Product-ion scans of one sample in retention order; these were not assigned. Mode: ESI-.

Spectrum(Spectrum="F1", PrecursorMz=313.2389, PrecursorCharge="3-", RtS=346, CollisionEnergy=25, peak_list=[(843.8214, 2359), (751.9072, 2531), (533.5797, 2314), (470.2560, 2033), (409.2927, 2115), (313.2389, 9999), (270.9406, 1926), (269.2115, 2289), (244.8970, 3928), (181.4423, 2076), (156.5111, 2303), (107.8868, 1880), (97.9799, 2095), (91.4425, 2450), (90.5115, 1858), (82.0576, 1952), (75.0067, 6215)])

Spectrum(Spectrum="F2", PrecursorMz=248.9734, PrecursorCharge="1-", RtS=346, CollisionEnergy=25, peak_list=[(248.9732, 9999), (112.9844, 139)])

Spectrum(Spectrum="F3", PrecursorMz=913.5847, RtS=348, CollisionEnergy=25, peak_list=[(913.5865, 9999), (623.0182, 651), (605.3881, 1095), (291.1773, 606), (182.2182, 646)])

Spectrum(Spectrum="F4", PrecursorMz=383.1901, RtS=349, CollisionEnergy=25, peak_list=[(383.1889, 9999), (359.3812, 1006), (267.9944, 1217), (259.9995, 1119), (250.9233, 1041), (116.9272, 1828), (79.9942, 987)])

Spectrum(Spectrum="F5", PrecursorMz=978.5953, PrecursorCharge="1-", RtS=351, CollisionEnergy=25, peak_list=[(889.0103, 9999), (496.8157, 8915), (415.0943, 7997), (379.1643, 8300), (245.1447, 7851), (225.9089, 8632), (130.0136, 8588)])

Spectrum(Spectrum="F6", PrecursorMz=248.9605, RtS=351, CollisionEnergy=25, peak_list=[(112.9843, 9999)])

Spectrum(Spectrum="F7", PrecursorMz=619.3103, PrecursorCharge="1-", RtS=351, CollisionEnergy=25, peak_list=[(542.3211, 3374), (320.9793, 4138), (311.1310, 3637), (158.9751, 9999), (115.9191, 7465), (100.9320, 3996)])

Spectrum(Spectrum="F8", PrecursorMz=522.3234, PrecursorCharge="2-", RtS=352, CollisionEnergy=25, peak_list=[(613.5847, 6332), (582.3011, 6528), (499.5493, 6078), (335.9070, 6298), (293.4202, 6703), (221.2516, 6196), (110.4550, 6215), (97.4802, 9999), (96.5848, 5981), (95.0004, 6000), (78.7522, 5927)])

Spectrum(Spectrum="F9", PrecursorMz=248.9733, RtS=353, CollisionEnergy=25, peak_list=[(248.9732, 9999), (112.9844, 141)])

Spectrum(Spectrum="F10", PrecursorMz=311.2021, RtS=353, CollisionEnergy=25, peak_list=[(311.1986, 5971), (227.2798, 532), (174.9554, 9999), (149.0961, 1539), (146.9604, 931), (134.0515, 509)])

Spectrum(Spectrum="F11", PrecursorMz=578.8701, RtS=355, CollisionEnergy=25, peak_list=[(251.3113, 4172), (238.9318, 5063), (124.1276, 3423), (102.9554, 9999), (95.0144, 3574)])

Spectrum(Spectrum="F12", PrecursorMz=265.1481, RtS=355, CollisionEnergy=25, peak_list=[(265.1482, 9999), (244.8904, 1033), (229.9992, 989), (190.7432, 931), (97.4804, 4321), (79.5606, 983)])

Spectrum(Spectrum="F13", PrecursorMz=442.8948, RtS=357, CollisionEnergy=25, peak_list=[(336.0191, 1780), (245.6442, 1947), (167.4655, 1734), (146.5002, 1650), (131.4589, 2102), (102.9555, 9999), (97.4805, 2182)])

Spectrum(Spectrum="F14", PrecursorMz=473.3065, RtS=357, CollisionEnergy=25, peak_list=[(384.1047, 9999), (260.9844, 7696), (219.2558, 9235), (153.8539, 9268)])

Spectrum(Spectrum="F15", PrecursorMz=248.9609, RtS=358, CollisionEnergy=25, peak_list=[(112.9844, 9999)])

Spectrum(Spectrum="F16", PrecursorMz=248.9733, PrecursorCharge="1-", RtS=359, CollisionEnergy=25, peak_list=[(248.9732, 9999), (112.9844, 140)])

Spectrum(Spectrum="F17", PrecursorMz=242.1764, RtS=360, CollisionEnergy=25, peak_list=[(242.1764, 9999), (218.8174, 1410), (174.9552, 8588), (146.9595, 1670)])

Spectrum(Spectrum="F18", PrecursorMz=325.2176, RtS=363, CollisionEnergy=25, peak_list=[(325.2181, 9999), (175.3225, 1129), (126.9309, 858), (120.5525, 818), (114.2664, 842), (109.2754, 871), (97.4814, 2026), (97.4754, 1909)])

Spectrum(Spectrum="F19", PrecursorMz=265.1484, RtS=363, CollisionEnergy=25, peak_list=[(265.1476, 9999), (170.7429, 1080), (153.6990, 812), (151.2250, 870), (97.4772, 4689)])

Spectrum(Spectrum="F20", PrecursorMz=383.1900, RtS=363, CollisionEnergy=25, peak_list=[(383.1902, 9999), (279.7917, 2890), (212.9079, 2301), (116.9267, 4704), (77.0445, 2115)])

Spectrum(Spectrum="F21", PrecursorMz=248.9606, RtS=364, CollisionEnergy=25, peak_list=[(112.9843, 9999)])

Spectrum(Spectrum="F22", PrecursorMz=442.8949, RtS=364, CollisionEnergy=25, peak_list=[(421.0279, 2549), (404.2118, 1798), (403.3051, 1902), (245.1445, 1667), (143.1372, 1514), (117.8895, 1609), (102.9554, 9999)])

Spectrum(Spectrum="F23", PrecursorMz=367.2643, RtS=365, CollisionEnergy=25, peak_list=[(367.2644, 9999), (314.1173, 1669), (161.9699, 2116), (129.4251, 1667), (97.4777, 3217)])

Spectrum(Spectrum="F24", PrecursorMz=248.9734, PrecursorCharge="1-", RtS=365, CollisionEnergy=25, peak_list=[(248.9732, 9999), (112.9843, 136)])

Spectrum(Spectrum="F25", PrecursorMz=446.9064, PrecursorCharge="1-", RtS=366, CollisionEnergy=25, peak_list=[(242.9435, 3750), (174.9554, 9999), (142.7220, 889), (112.8163, 1003), (110.0966, 915), (103.4845, 940), (97.4761, 2705)])

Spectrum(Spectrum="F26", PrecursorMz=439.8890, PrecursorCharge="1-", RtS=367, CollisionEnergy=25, peak_list=[(182.7946, 6957), (100.2537, 6201), (97.4793, 9999), (86.4737, 6879)])

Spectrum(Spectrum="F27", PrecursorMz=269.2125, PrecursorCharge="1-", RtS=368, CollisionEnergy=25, peak_list=[(269.2122, 9999), (220.9994, 794)])

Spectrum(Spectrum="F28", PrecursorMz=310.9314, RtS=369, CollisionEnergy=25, peak_list=[(174.9555, 9999), (165.4671, 407), (146.9608, 915), (97.5782, 452), (75.2146, 476)])

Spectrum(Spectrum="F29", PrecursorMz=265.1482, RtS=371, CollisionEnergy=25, peak_list=[(265.1472, 9999), (190.1952, 996), (154.8107, 997), (96.9578, 1007), (79.9644, 1009)])

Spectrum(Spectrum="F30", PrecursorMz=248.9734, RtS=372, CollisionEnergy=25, peak_list=[(248.9732, 9999), (112.9843, 143)])

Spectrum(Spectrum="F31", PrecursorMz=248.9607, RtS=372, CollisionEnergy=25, peak_list=[(112.9844, 9999)])

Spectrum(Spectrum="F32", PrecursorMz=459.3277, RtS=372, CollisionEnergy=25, peak_list=[(459.3270, 9999), (340.1459, 254), (254.9211, 392)])

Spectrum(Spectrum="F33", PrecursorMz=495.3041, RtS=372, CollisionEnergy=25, peak_list=[(135.5627, 6479), (112.8653, 5634), (97.4773, 9999), (94.5873, 6352), (77.5894, 5410), (77.0991, 5488)])

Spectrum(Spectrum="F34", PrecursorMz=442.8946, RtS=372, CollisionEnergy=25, peak_list=[(396.4630, 2627), (276.1276, 2737), (238.9327, 4733), (173.1317, 2868), (102.9550, 9999)])

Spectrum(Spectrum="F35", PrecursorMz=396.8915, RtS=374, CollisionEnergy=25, peak_list=[(192.9283, 9203), (147.0227, 2746), (146.9223, 9999), (95.1077, 2722), (90.9315, 2851), (81.8683, 2798)])

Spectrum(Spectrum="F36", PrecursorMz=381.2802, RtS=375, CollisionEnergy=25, peak_list=[(381.2796, 9999), (126.9241, 2312), (122.1155, 2389), (81.0048, 2451)])

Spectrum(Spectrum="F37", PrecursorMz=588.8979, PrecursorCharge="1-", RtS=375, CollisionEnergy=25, peak_list=[(387.6747, 2196), (320.5990, 2112), (260.6136, 2060), (248.9589, 2729), (168.7405, 2143), (112.9841, 4707), (97.4787, 9999), (89.3305, 2229)])

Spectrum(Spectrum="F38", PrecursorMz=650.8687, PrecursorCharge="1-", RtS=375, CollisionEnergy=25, peak_list=[(368.1731, 2854), (242.9431, 9999), (174.9554, 6865), (159.3994, 2815), (97.4800, 4235), (96.7523, 2566), (88.5449, 2612), (81.2264, 2778)])

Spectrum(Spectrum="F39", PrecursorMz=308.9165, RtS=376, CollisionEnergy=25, peak_list=[(178.5559, 3376), (166.8220, 3000), (116.3961, 3132), (104.9520, 9999), (81.8080, 3205)])

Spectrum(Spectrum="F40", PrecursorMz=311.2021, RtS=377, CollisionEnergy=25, peak_list=[(311.1992, 7343), (260.7975, 609), (174.9554, 9999), (149.0961, 785), (146.9599, 736), (101.0236, 492)])

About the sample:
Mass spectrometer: Thermo Q Exactive Orbitrap
Preparation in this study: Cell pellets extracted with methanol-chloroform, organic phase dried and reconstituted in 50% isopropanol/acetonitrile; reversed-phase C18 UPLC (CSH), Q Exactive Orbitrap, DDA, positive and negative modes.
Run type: pooled QC
Method: negative ion mode
Sample: material: Renal cancer cells (RCC4); sample source: Renal cancer cells (RCC4) Factor Value[Ion
Dataset: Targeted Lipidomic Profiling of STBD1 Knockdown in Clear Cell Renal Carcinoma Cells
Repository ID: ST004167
